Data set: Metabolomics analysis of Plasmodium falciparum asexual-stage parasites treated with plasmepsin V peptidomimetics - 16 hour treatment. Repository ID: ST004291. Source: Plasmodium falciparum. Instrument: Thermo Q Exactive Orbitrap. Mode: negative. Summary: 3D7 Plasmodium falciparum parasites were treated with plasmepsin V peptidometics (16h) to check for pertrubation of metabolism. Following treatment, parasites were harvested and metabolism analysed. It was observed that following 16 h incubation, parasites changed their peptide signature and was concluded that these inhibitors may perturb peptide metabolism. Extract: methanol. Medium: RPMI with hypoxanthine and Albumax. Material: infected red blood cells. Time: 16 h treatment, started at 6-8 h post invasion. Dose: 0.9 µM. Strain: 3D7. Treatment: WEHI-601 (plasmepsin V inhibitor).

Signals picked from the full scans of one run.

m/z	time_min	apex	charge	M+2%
719.265	8.98	9.9e4	-	-
171.033	8.98	7.1e4	-	-
754.421	8.98	5.9e4	-	-
767.749	8.98	5.6e4	-	-
944.025	9.00	9.3e4	-	-
163.964	9.00	5.5e4	-	-
508.837	9.00	5.5e4	-	-
820.782	9.00	5.2e4	-	-
789.406	9.02	1.9e5	-	-
100.979	9.02	7.5e4	-	-
110.976	9.02	6.1e4	-	-
683.442	9.03	2.2e5	-	-
343.073	9.03	1.6e5	1	-
188.954	9.03	1.0e5	-	-
231.044	9.03	7.2e4	-	-
719.097	9.03	6.8e4	-	-
931.193	9.03	5.7e4	-	-
557.295	9.03	4.9e4	-	-
122.953	9.05	1.1e5	-	-
122.984	9.05	1.0e5	-	-
228.975	9.05	9.5e4	-	-
100.975	9.05	9.4e4	-	-
228.895	9.05	8.8e4	-	-
206.986	9.05	6.5e4	-	-
144.997	9.05	5.2e4	-	-
294.965	9.05	4.6e4	-	-
233.103	9.06	7.2e4	-	-
754.752	9.06	4.9e4	-	-
115.076	9.08	7.0e4	-	-
129.056	9.08	5.1e4	-	-
548.825	9.08	4.9e4	-	-
186.972	9.10	1.1e5	-	-
199.170	9.10	9.5e4	-	-
1120.638	9.10	6.5e4	-	-
164.002	9.10	5.6e4	-	-
100.992	9.10	5.5e4	-	-
212.075	9.10	4.9e4	-	-
348.388	9.11	2.6e5	-	-
134.047	9.11	1.2e5	-	-
855.728	9.11	7.5e4	-	-
772.748	9.11	6.5e4	-	-
91.639	9.11	6.3e4	-	-
204.913	9.11	5.2e4	-	-
666.281	9.13	1.1e5	-	-
580.314	9.13	8.9e4	2	-
122.977	9.13	8.4e4	-	-
1116.642	9.13	6.8e4	-	-
652.790	9.13	6.0e4	-	-
710.119	9.13	5.9e4	-	-
672.824	9.13	4.7e4	-	-
122.952	9.14	9.9e4	-	-
758.780	9.14	8.5e4	-	-
188.974	9.14	7.0e4	-	-
1089.639	9.14	5.7e4	-	-
206.917	9.14	5.1e4	-	-
984.176	9.14	5.0e4	-	-
144.955	9.14	4.9e4	-	-
695.466	9.14	4.9e4	-	-
144.987	9.14	4.7e4	-	-
702.796	9.16	6.1e4	-	-
732.094	9.18	1.7e5	-	-
886.727	9.18	1.1e5	-	-
284.268	9.18	5.9e4	-	-
272.019	9.18	5.3e4	-	-
919.701	9.18	4.8e4	-	-
193.051	9.18	4.8e4	-	-
610.825	9.19	1.1e5	-	-
228.908	9.19	7.1e4	-	-
979.346	9.19	6.2e4	-	-
655.290	9.19	5.8e4	-	-
100.979	9.21	7.9e4	-	-
122.958	9.21	7.8e4	-	-
1001.334	9.21	6.3e4	-	-
599.834	9.21	5.4e4	-	-
1098.656	9.24	1.4e5	-	-
495.841	9.24	9.2e4	-	-
666.782	9.24	6.5e4	-	-
845.731	9.25	4.8e4	-	-
683.772	9.25	4.5e4	-	-
301.141	9.27	1.5e5	-	-
736.800	9.27	7.6e4	-	-
746.755	9.27	7.0e4	-	-
171.139	9.27	6.7e4	-	-
91.639	9.27	6.2e4	-	-
188.972	9.29	1.2e5	-	-
100.975	9.29	9.7e4	-	-
648.120	9.29	7.5e4	-	-
228.975	9.29	7.1e4	-	-
371.219	9.29	5.6e4	-	-
710.118	9.30	4.9e4	-	-
898.206	9.32	7.9e4	-	-
845.229	9.32	6.0e4	-	-
188.962	9.32	4.5e4	-	-
100.979	9.35	6.8e4	-	-
1116.640	9.35	5.9e4	-	-
289.141	9.37	1.3e5	-	-
694.809	9.37	1.1e5	-	-
758.778	9.37	9.1e4	-	-
290.029	9.38	8.9e4	-	-
951.200	9.38	4.6e4	-	-
100.972	9.40	8.2e4	-	-
122.950	9.40	7.8e4	-	-
716.790	9.41	9.0e4	-	-
833.745	9.41	8.8e4	-	-
654.156	9.43	1.3e5	-	-
739.762	9.43	7.8e4	-	-
91.639	9.43	6.3e4	-	-
142.982	9.43	5.3e4	-	-
803.075	9.43	5.3e4	-	-
188.969	9.45	9.8e4	-	-
772.248	9.45	7.5e4	-	-
630.180	9.45	6.7e4	-	-
683.820	9.45	4.9e4	-	-
702.794	9.45	4.7e4	-	-
1001.334	9.45	4.7e4	-	-
206.987	9.45	4.7e4	-	-
160.062	9.45	4.5e4	-	-
122.983	9.46	8.8e4	-	-
188.973	9.46	7.5e4	-	-
928.720	9.46	7.0e4	-	-
188.917	9.46	6.0e4	-	-
212.075	9.46	5.0e4	-	-
613.300	9.48	9.6e4	-	-
560.318	9.48	9.5e4	-	-
188.905	9.48	7.8e4	-	-
115.076	9.48	6.1e4	-	-
992.693	9.48	5.1e4	-	-
184.997	9.48	4.6e4	-	-
613.156	9.49	1.2e5	-	-
641.175	9.49	1.1e5	-	-
122.977	9.49	7.7e4	-	-
655.159	9.49	6.1e4	-	-
699.482	9.51	8.7e4	-	-
758.775	9.51	7.8e4	-	-
864.731	9.52	7.2e4	-	-
1056.653	9.52	7.0e4	-	-
822.754	9.52	6.0e4	-	-
732.429	9.52	5.4e4	-	-
100.978	9.54	6.7e4	-	-
979.343	9.54	5.6e4	-	-
557.842	9.56	6.1e4	-	-
811.764	9.56	5.6e4	-	-
898.213	9.56	5.4e4	-	-
188.963	9.56	4.5e4	-	-
676.140	9.56	4.5e4	-	-
488.309	9.57	5.6e4	-	-
122.958	9.59	6.8e4	-	-
228.908	9.59	6.0e4	-	-
217.083	9.59	4.5e4	-	-
420.878	9.60	5.9e4	-	-
219.045	9.62	1.8e5	-	-
150.056	9.62	7.0e4	-	-
535.290	9.62	6.1e4	-	-
251.071	9.64	7.7e4	-	-
377.136	9.65	1.7e5	1	-
780.761	9.65	6.0e4	-	-
233.103	9.65	5.8e4	-	-
193.124	9.65	4.6e4	-	-
204.064	9.67	2.1e5	-	-
666.783	9.67	6.1e4	-	-
826.809	9.67	4.8e4	-	-
310.029	9.67	4.6e4	-	-
686.781	9.67	4.5e4	-	-
655.159	9.68	6.8e4	-	-
119.050	9.68	6.2e4	-	-
91.639	9.68	5.2e4	-	-
587.929	9.70	6.3e4	-	-
270.099	9.70	4.5e4	-	-
248.054	9.71	1.8e5	-	-
415.184	9.71	1.6e5	1	-
415.994	9.71	4.5e4	-	-
147.045	9.73	6.0e4	-	-
812.292	9.73	4.5e4	-	-
100.979	9.75	6.6e4	-	-
122.950	9.75	5.9e4	-	-
122.958	9.75	5.7e4	-	-
274.087	9.76	5.0e4	-	-
91.639	9.76	4.5e4	-	-
170.997	9.78	8.7e4	-	-
642.178	9.78	6.1e4	-	-
722.798	9.78	5.6e4	-	-
481.964	9.79	4.9e4	-	-
122.984	9.81	9.3e4	-	-
100.998	9.81	8.5e4	-	-
135.050	9.81	6.4e4	-	-
456.433	9.81	5.1e4	-	-
385.407	9.82	6.7e4	-	-
188.972	9.82	5.8e4	-	-
808.765	9.82	4.5e4	-	-
342.963	9.84	1.2e5	-	-
388.938	9.84	1.1e5	-	-
596.834	9.84	9.6e4	-	-
136.028	9.86	1.1e5	-	-
198.009	9.86	8.9e4	-	-
421.924	9.86	8.1e4	-	-
135.015	9.86	6.5e4	-	-
405.402	9.86	6.4e4	-	-
346.960	9.86	6.3e4	-	-
315.034	9.86	5.9e4	-	-
494.903	9.86	5.8e4	-	-
